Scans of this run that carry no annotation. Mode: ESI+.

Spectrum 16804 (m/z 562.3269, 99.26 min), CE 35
"365.1462","100"; "366.1538","82"; "527.9510","56"; "367.1490","25"; "529.0054","17"; "527.0316","10"; "266.0249","8"; "265.1089","8"; "310.0432","7"; "235.0483","7"; "267.1075","6"; "545.5545","6"; "353.9431","6"; "191.0194","5"; "309.1802","5"; "311.0764","5"; "546.4284","4"; "235.9966","4"; "352.8590","3"; "395.4553","3"

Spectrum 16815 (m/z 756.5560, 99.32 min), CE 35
"500.4886","100"; "478.4561","55"; "496.6002","24"; "594.3568","22"; "738.2844","19"; "573.4650","13"; "543.3039","10"; "657.7194","9"; "593.1880","9"; "326.0842","9"; "566.2817","9"; "455.2822","8"; "415.2540","8"; "656.6317","8"; "692.9361","7"; "595.6484","7"; "737.0922","7"; "710.7287","7"; "411.7811","6"; "408.3130","5"; "729.6249","5"; "709.8220","5"; "321.1028","5"; "698.4561","5"; "518.6223","5"; "626.0396","4"; "713.3828","4"; "671.4133","4"; "339.1285","4"; "249.1388","3"; "352.6763","3"; "655.5399","3"; "722.3713","3"; "549.4826","3"

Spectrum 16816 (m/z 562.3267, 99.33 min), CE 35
"365.0664","100"; "526.8261","39"; "265.0363","9"; "309.0529","9"; "235.1765","5"; "366.1733","5"; "352.8149","5"; "525.8375","4"; "544.8006","3"

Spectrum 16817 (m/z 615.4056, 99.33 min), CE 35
"597.3967","100"; "557.4232","32"; "429.3390","18"; "261.2155","8"; "307.3317","6"; "221.0665","5"; "377.2939","5"; "311.2613","5"; "389.3220","4"; "539.4153","4"; "363.2089","4"; "299.3170","4"; "447.3547","4"; "579.4417","3"; "445.3319","3"; "233.1261","3"; "497.4323","3"; "555.5143","3"

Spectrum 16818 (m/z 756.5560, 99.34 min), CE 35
"500.5237","100"; "496.2908","67"; "478.3515","38"; "497.3865","36"; "501.5052","33"; "325.1562","20"; "574.6072","16"; "594.7503","14"; "336.6606","10"; "738.3567","10"; "669.3227","10"; "387.2908","10"; "569.5065","10"; "593.4503","9"; "317.1110","9"; "556.3756","9"; "533.4092","9"; "739.5478","9"; "573.4080","8"; "671.1693","7"; "344.6942","7"; "486.7846","7"; "683.5456","6"; "440.5006","6"; "518.5377","6"; "443.3480","6"; "609.3449","6"; "685.6692","5"; "411.3723","5"; "503.4237","5"; "737.4695","5"; "697.6678","4"; "547.0840","4"; "475.3646","4"; "415.4023","3"; "254.9320","3"

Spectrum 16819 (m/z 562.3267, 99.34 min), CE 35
"365.0734","100"; "366.1309","84"; "528.0224","42"; "367.1577","32"; "529.0187","28"; "527.2935","15"; "265.9768","12"; "267.0910","9"; "235.1537","9"; "311.0724","8"; "310.0009","7"; "308.9908","5"; "191.1410","5"; "265.0701","5"; "545.4396","4"; "354.8351","4"

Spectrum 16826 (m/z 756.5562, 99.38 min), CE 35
"500.4597","100"; "478.3986","82"; "496.3120","80"; "594.3917","56"; "545.5212","12"; "315.3552","12"; "643.5726","12"; "518.3282","11"; "359.1461","11"; "442.4442","8"; "644.5682","8"; "388.2956","7"; "697.6229","7"; "349.0962","6"; "593.2726","6"; "720.9948","6"; "687.8298","5"; "604.4249","5"; "553.5388","5"; "414.9573","5"; "689.4662","5"; "531.4826","5"; "648.1020","5"; "323.3040","5"; "698.7493","5"; "508.1204","5"; "454.3454","4"; "549.3607","4"; "738.3644","4"

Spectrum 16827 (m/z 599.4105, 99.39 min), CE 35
"581.5274","100"; "541.4255","61"; "563.5332","32"; "431.2830","29"; "377.4573","28"; "557.4592","27"; "365.3887","22"; "459.2869","19"; "247.1691","16"; "417.4031","13"; "355.3357","12"; "287.3558","11"; "499.6065","11"; "391.3526","11"; "207.2256","10"; "481.3002","10"; "413.3107","10"; "208.9921","10"; "379.2333","10"; "539.5406","9"; "271.1892","9"; "273.2513","9"; "292.3477","8"; "233.2051","8"; "337.2306","8"; "357.3749","8"; "249.2226","8"; "339.3636","8"; "515.4153","7"; "311.2353","7"; "261.1265","7"; "505.3487","7"; "331.0292","6"; "325.2724","6"; "259.2396","6"; "315.2876","6"

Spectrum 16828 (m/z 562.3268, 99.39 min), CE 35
"365.0437","100"; "366.1010","81"; "367.1000","50"; "527.8768","44"; "528.9948","43"; "311.0504","12"; "266.9697","11"; "234.9406","9"; "310.0539","8"; "265.9901","8"; "264.8317","7"; "191.1993","6"; "354.8798","6"; "545.7380","5"; "546.5881","4"; "309.0150","4"; "235.9761","4"; "189.0342","4"; "526.8148","4"; "279.0660","3"

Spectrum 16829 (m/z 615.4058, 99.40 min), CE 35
"598.4623","100"; "558.3922","62"; "430.3943","23"; "540.4689","9"; "580.3876","9"; "429.4491","8"; "390.3546","8"; "574.4578","7"; "556.4062","5"; "309.2442","5"; "514.5906","5"; "378.2786","4"; "261.2524","4"; "335.3595","4"; "482.4011","4"; "496.2875","4"; "221.0044","3"; "312.8853","3"; "597.8221","3"; "354.2682","3"; "300.3115","3"

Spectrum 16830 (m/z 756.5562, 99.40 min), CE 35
"500.4322","100"; "496.3792","100"; "478.3949","32"; "501.4435","20"; "720.9587","17"; "615.3220","13"; "569.6803","11"; "644.7575","10"; "689.6044","10"; "725.4466","9"; "738.6324","9"; "740.0332","9"; "292.1855","7"; "583.3737","7"; "597.2666","7"; "485.5432","7"; "497.5992","7"; "636.6370","6"; "575.0305","6"; "406.2971","6"; "641.2264","6"; "585.6454","5"; "646.0327","5"; "461.4002","5"; "427.3998","5"; "513.2863","5"; "713.1520","4"; "534.3138","4"; "672.3156","4"; "688.3282","4"; "479.3488","4"; "643.6078","4"; "685.8039","4"

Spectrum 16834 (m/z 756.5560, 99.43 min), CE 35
"500.4838","100"; "478.3652","69"; "496.4335","54"; "594.3998","40"; "643.4760","26"; "593.5800","25"; "696.2690","18"; "573.7868","17"; "622.7090","15"; "739.0391","14"; "612.3705","9"; "567.6184","8"; "725.5045","8"; "504.8779","8"; "283.9501","8"; "648.7711","7"; "654.7977","7"; "431.3265","7"; "419.3063","6"; "503.5721","6"; "550.4553","6"; "697.2928","5"; "440.3811","5"; "407.4026","4"; "622.0168","4"; "623.6002","4"; "677.6224","4"; "737.7007","4"; "312.2172","4"; "572.9936","4"; "347.4032","4"; "438.2669","4"; "655.5026","4"; "564.6342","4"; "469.2331","4"; "463.3083","3"

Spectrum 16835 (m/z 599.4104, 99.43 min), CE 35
"581.4598","100"; "541.5706","41"; "377.2883","29"; "557.4722","25"; "431.4871","24"; "417.3951","23"; "499.3032","19"; "563.4699","18"; "291.3330","13"; "505.4741","13"; "523.5543","11"; "339.2234","11"; "457.5081","10"; "459.5018","10"; "315.1969","10"; "209.1270","10"; "391.2608","10"; "285.2896","9"; "365.2474","8"; "355.2428","8"; "497.4037","8"; "364.3459","8"; "379.3869","8"; "385.4260","8"; "222.7702","8"; "303.2023","7"; "235.0604","7"; "375.2961","7"; "319.3900","7"; "261.0232","7"; "539.3495","7"; "221.2406","7"; "259.2625","7"; "263.1284","6"; "481.4636","6"; "335.2094","6"

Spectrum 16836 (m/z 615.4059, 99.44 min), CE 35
"598.4102","100"; "558.5657","66"; "430.3302","23"; "557.4755","12"; "429.3102","11"; "448.4083","7"; "307.3401","6"; "574.6378","5"; "390.4619","5"; "364.3792","5"; "262.0519","5"; "365.2544","4"; "363.2742","4"; "389.1718","4"; "221.2348","4"; "588.4937","4"; "540.5460","4"; "438.3928","4"; "348.6534","3"; "529.3807","3"

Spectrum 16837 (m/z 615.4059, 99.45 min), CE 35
"559.4263","100"; "599.4563","99"; "427.2704","17"; "558.4297","16"; "365.1945","14"; "431.4290","12"; "557.5235","10"; "255.3212","9"; "366.3920","8"; "529.6796","8"; "286.0669","7"; "236.2054","6"; "553.3936","6"; "517.1450","6"; "297.8313","6"; "395.9028","6"; "497.4175","6"; "233.0798","5"; "331.0134","5"; "299.1091","5"; "300.0333","5"; "541.2964","5"; "354.2249","5"; "543.3251","5"; "325.3531","5"; "575.5943","5"; "477.4649","5"; "318.3787","5"; "391.2070","4"; "479.3273","4"; "263.2599","4"; "533.7126","4"; "177.0662","4"; "315.3584","3"; "311.2346","3"; "481.0443","3"

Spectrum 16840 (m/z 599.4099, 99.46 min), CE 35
"581.3771","100"; "541.4749","36"; "377.3149","31"; "557.5701","30"; "431.2545","25"; "417.2908","19"; "209.0661","15"; "499.4487","14"; "291.1788","11"; "357.2133","10"; "459.5272","10"; "223.2254","10"; "365.2677","10"; "415.2923","9"; "413.4037","8"; "233.1633","8"; "247.1396","8"; "379.4196","8"; "563.5927","8"; "505.3497","8"; "249.1719","7"; "337.3232","7"; "317.2517","7"; "515.3045","6"; "457.5484","6"; "523.3248","6"; "481.3036","6"; "353.2626","6"; "259.1915","6"; "287.2011","6"; "539.6074","6"; "319.2815","6"; "237.1615","5"; "359.2377","5"; "391.4155","5"; "313.3353","5"

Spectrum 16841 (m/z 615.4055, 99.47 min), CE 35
"598.4338","100"; "558.4492","60"; "430.3928","15"; "429.4055","8"; "540.2205","7"; "557.5668","6"; "365.4318","6"; "446.3859","6"; "574.5741","5"; "498.3412","4"; "366.3004","4"; "372.1744","4"; "262.2681","4"; "444.4451","4"; "307.3115","4"; "580.2713","3"; "516.4305","3"; "390.4005","3"

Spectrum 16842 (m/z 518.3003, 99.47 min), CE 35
"321.0999","100"; "482.9050","39"; "482.1655","11"; "265.0546","10"; "500.2121","8"; "352.7458","7"; "233.0469","6"; "309.1782","4"; "410.8439","4"; "193.0329","4"

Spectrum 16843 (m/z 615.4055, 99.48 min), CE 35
"599.4509","100"; "559.5074","61"; "515.3431","17"; "430.3981","15"; "558.5058","11"; "302.1243","9"; "427.3036","9"; "262.1615","9"; "581.5245","9"; "557.5042","7"; "597.3497","7"; "431.3722","7"; "390.0588","7"; "274.2809","5"; "263.2061","5"; "293.3234","5"; "429.2523","5"; "479.4335","5"; "236.9585","5"; "543.7666","5"; "445.4789","5"; "485.4137","4"; "313.2756","4"; "387.6934","4"; "455.4279","4"; "378.8552","4"; "299.2189","4"; "273.2538","4"; "556.5872","4"; "197.0952","4"; "238.1992","3"; "211.0426","3"; "376.2437","3"; "571.4559","3"; "589.3799","3"; "541.5645","3"

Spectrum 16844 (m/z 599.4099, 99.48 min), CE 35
"582.4435","100"; "583.2923","76"; "542.5607","73"; "516.3939","36"; "523.9291","30"; "558.3357","30"; "414.4846","26"; "266.2491","20"; "468.2636","19"; "564.2802","19"; "197.1965","18"; "377.2285","18"; "524.5795","17"; "500.5078","17"; "333.1075","16"; "378.2775","16"; "432.6887","14"; "228.8272","14"; "418.1927","14"; "366.1828","13"; "292.2107","13"; "499.5482","13"; "273.0896","13"; "364.4190","12"; "511.9171","12"; "445.0721","12"; "585.5449","12"; "411.1790","12"; "277.1735","11"; "195.1405","11"; "392.3138","11"; "420.1829","10"; "464.4800","10"; "543.2894","10"; "194.0611","10"; "431.3395","10"

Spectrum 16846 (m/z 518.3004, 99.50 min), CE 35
"321.0382","100"; "483.1431","31"; "296.3320","30"; "268.3378","26"; "482.4409","22"; "265.0881","15"; "500.6754","7"; "353.0754","6"; "308.9580","5"; "232.8676","3"; "459.4702","3"

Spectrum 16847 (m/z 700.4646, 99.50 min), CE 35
"503.3513","100"; "647.3511","62"; "665.1586","19"; "485.3691","5"; "309.2321","4"

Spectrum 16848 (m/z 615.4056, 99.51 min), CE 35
"599.4614","100"; "559.4061","60"; "391.3160","17"; "581.5134","13"; "431.3281","13"; "558.4941","12"; "320.2288","11"; "557.7436","11"; "497.5762","9"; "575.5386","9"; "311.1312","9"; "427.1590","9"; "529.3334","9"; "430.0830","8"; "377.3797","8"; "312.1031","8"; "429.3124","8"; "417.4448","8"; "389.3041","7"; "515.5240","7"; "449.4232","7"; "399.3262","7"; "415.3298","7"; "335.1625","7"; "413.3713","7"; "446.8111","6"; "571.4692","6"; "523.6318","6"; "308.2381","6"; "441.1315","6"; "509.3799","6"; "333.3619","5"; "469.1214","5"; "473.4266","5"; "456.6556","5"; "388.4517","5"

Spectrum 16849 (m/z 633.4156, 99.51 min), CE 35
"615.4980","100"; "589.6185","35"; "425.3569","30"; "588.3963","21"; "559.4402","20"; "553.4807","19"; "412.4927","18"; "346.2770","18"; "597.1606","18"; "557.8389","18"; "575.2155","17"; "281.0598","17"; "375.4039","16"; "317.1971","16"; "487.3431","15"; "465.1513","13"; "614.7331","12"; "529.6586","11"; "365.2047","11"; "281.9711","11"; "368.1729","11"; "447.3189","11"; "301.8609","11"; "445.1013","11"; "577.3605","11"; "446.5374","11"; "341.2483","10"; "573.3232","10"; "455.4139","9"; "324.3119","8"; "590.7454","8"; "374.3541","8"; "485.5442","8"; "489.1237","8"; "435.3702","7"; "456.9524","7"

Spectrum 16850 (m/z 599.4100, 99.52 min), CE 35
"582.4078","100"; "542.5620","68"; "418.3698","41"; "583.3853","38"; "378.1352","32"; "564.5618","26"; "558.4189","24"; "321.9377","21"; "541.8149","19"; "377.2169","19"; "432.3788","17"; "540.1668","16"; "431.2647","15"; "223.2535","14"; "500.3139","13"; "373.4581","12"; "338.3848","12"; "248.2018","10"; "261.2423","9"; "276.2974","9"; "341.2588","9"; "235.0627","9"; "209.0666","9"; "546.6314","8"; "482.4249","8"; "516.3642","8"; "464.5359","8"; "417.3897","8"; "479.2300","8"; "487.3395","8"; "524.2006","8"; "413.4515","7"; "262.2791","7"; "311.6756","7"; "291.3431","6"; "392.4344","6"

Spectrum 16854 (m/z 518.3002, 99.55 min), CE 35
"321.1506","100"; "483.0342","36"; "482.4269","12"; "265.0546","8"; "352.6761","8"; "500.7690","6"; "232.9575","6"; "309.1609","5"; "481.7670","4"

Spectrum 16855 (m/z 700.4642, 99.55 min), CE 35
"503.3423","100"; "647.3230","56"; "665.3442","14"; "664.7161","9"; "485.3885","5"

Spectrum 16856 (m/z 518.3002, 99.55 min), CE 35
"321.1296","100"; "322.0612","73"; "483.7293","71"; "501.0633","12"; "266.0378","8"; "264.9587","7"; "353.8832","7"; "501.8235","7"; "310.1351","6"; "233.0523","5"; "296.3220","5"; "352.7682","4"; "309.1664","4"; "410.7433","3"

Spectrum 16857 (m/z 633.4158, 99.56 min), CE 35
"615.1259","100"; "545.5999","54"; "615.7928","45"; "573.6861","44"; "559.4570","33"; "307.1030","30"; "377.4278","25"; "439.4043","24"; "453.5120","22"; "468.2431","19"; "317.0028","19"; "531.6105","15"; "353.1124","14"; "333.1631","14"; "503.6791","14"; "473.3959","13"; "484.9481","13"; "589.3359","13"; "574.4263","13"; "441.2359","12"; "329.1459","12"; "427.6553","11"; "555.6027","11"; "303.3646","11"; "302.1820","11"; "445.5450","11"; "512.4434","10"; "280.2310","10"; "289.3281","10"; "517.7330","9"; "275.1582","9"; "231.1680","8"; "301.2611","8"; "571.3962","8"; "575.6465","8"; "600.9902","8"

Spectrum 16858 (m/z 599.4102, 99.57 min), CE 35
"582.3857","100"; "583.1414","47"; "542.5317","38"; "558.6384","28"; "432.2392","25"; "378.2985","22"; "414.4033","21"; "377.3773","20"; "445.3314","19"; "418.1820","15"; "337.0920","12"; "500.0197","11"; "431.2382","11"; "456.2457","11"; "366.3622","10"; "553.3076","10"; "260.1720","10"; "413.3925","10"; "364.3746","9"; "221.1952","9"; "419.4975","9"; "209.9515","9"; "353.6501","8"; "314.2156","8"; "374.6564","8"; "249.2729","8"; "369.4031","8"; "520.3890","7"; "300.1625","7"; "380.4077","7"; "564.1335","7"; "446.4841","7"; "247.2119","7"; "524.5891","7"; "176.1154","6"; "457.2681","6"

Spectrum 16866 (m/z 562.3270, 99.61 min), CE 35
"365.0231","100"; "526.8139","29"; "264.9882","12"; "309.1317","10"; "235.0760","8"; "352.9723","4"; "191.0918","4"; "526.0364","3"

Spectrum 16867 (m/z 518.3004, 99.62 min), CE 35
"322.0790","100"; "483.9119","90"; "321.0228","85"; "501.4414","18"; "310.1155","13"; "266.1351","13"; "482.9476","11"; "353.8785","7"; "265.1501","6"; "502.1035","6"; "233.0191","6"; "308.8372","5"; "271.2571","4"; "188.8794","3"; "411.4102","3"

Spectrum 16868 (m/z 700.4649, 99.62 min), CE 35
"503.4200","100"; "647.4370","64"; "665.3809","20"; "485.4971","6"; "664.6790","4"; "629.4832","3"; "682.2444","3"; "309.3353","3"; "521.3786","3"

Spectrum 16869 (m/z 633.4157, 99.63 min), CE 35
"615.5375","100"; "597.4885","46"; "465.2700","45"; "575.6794","45"; "385.4255","31"; "587.5537","30"; "541.2315","26"; "571.5107","23"; "361.0177","21"; "553.5397","21"; "614.4095","20"; "503.2468","18"; "589.5681","18"; "433.0204","18"; "334.0032","17"; "435.2565","16"; "586.7335","16"; "590.3257","16"; "281.3292","15"; "499.2180","15"; "573.3193","15"; "377.4000","15"; "443.4904","15"; "539.6260","13"; "605.5574","13"; "388.9030","13"; "501.2819","12"; "601.4753","11"; "373.2457","11"; "603.7580","11"; "405.3980","10"; "299.0089","10"; "369.2169","10"; "247.1743","9"; "265.9130","9"; "482.9196","9"

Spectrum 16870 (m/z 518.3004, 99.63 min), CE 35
"321.0565","100"; "323.0938","59"; "322.1067","52"; "267.0703","14"; "502.8092","13"; "311.1648","9"; "354.7480","9"; "483.2088","6"; "270.1885","6"; "501.2992","6"; "232.9416","5"; "266.0524","5"; "501.9629","5"; "309.9771","4"; "353.8776","4"; "264.9528","4"; "234.9455","3"

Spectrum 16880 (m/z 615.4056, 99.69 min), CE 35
"597.4075","100"; "557.4009","23"; "429.2873","19"; "261.2812","5"; "389.3026","5"; "447.3924","4"; "497.5024","4"; "377.3364","4"; "539.3214","4"; "299.3090","3"; "275.1559","3"; "221.1236","3"; "445.4615","3"

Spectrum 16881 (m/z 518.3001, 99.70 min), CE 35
"322.1202","100"; "483.7725","84"; "321.0812","73"; "266.1284","11"; "353.8684","11"; "501.4155","10"; "296.3543","8"; "265.1241","6"; "310.0186","6"; "232.9787","6"; "482.6647","5"; "502.0706","4"; "352.7955","4"; "234.0211","3"; "309.2180","3"

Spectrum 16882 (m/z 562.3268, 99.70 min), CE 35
"365.0515","100"; "526.7945","31"; "265.1008","11"; "309.1681","10"; "234.9945","7"; "191.0875","5"; "352.7817","5"; "525.9960","3"

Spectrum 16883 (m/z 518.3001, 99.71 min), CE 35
"321.0327","100"; "484.7846","93"; "323.1746","69"; "322.2113","52"; "267.0939","14"; "311.1035","12"; "502.6010","11"; "354.9095","9"; "483.9147","7"; "232.9208","7"; "266.1076","6"; "310.1215","5"; "354.2194","4"; "412.7784","4"; "482.9588","4"; "352.8672","3"; "190.7955","3"

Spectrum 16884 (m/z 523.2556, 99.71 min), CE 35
"487.8939","100"; "505.4402","96"; "486.8694","86"; "323.0660","84"; "504.4844","78"; "433.2990","76"; "486.2543","70"; "477.2083","56"; "324.1824","54"; "322.1467","49"; "325.3835","41"; "313.2946","30"; "270.3081","28"; "357.8326","27"; "260.7634","23"; "321.0732","22"; "269.1559","21"; "399.4258","20"; "215.1298","20"; "351.3243","19"; "409.4128","19"; "354.6528","16"; "479.2252","13"; "336.9418","11"; "377.4142","10"; "391.3596","10"; "434.4737","9"; "359.1033","9"; "300.9734","9"; "340.3094","9"; "332.1721","8"; "467.9241","8"; "389.4067","8"; "374.9718","8"; "241.2700","7"; "379.1682","7"

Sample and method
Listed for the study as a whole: Petroselinum crispum, blank sample
Acquired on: LTQ-FT (Thermo Fisher Scientific)
Sample: treatment: greenhouse grown, 34S labeled; organism: Petroselinum crispum; cultivar: Paramount; tissue: shoot
Study: LC-MS analysis of parsley
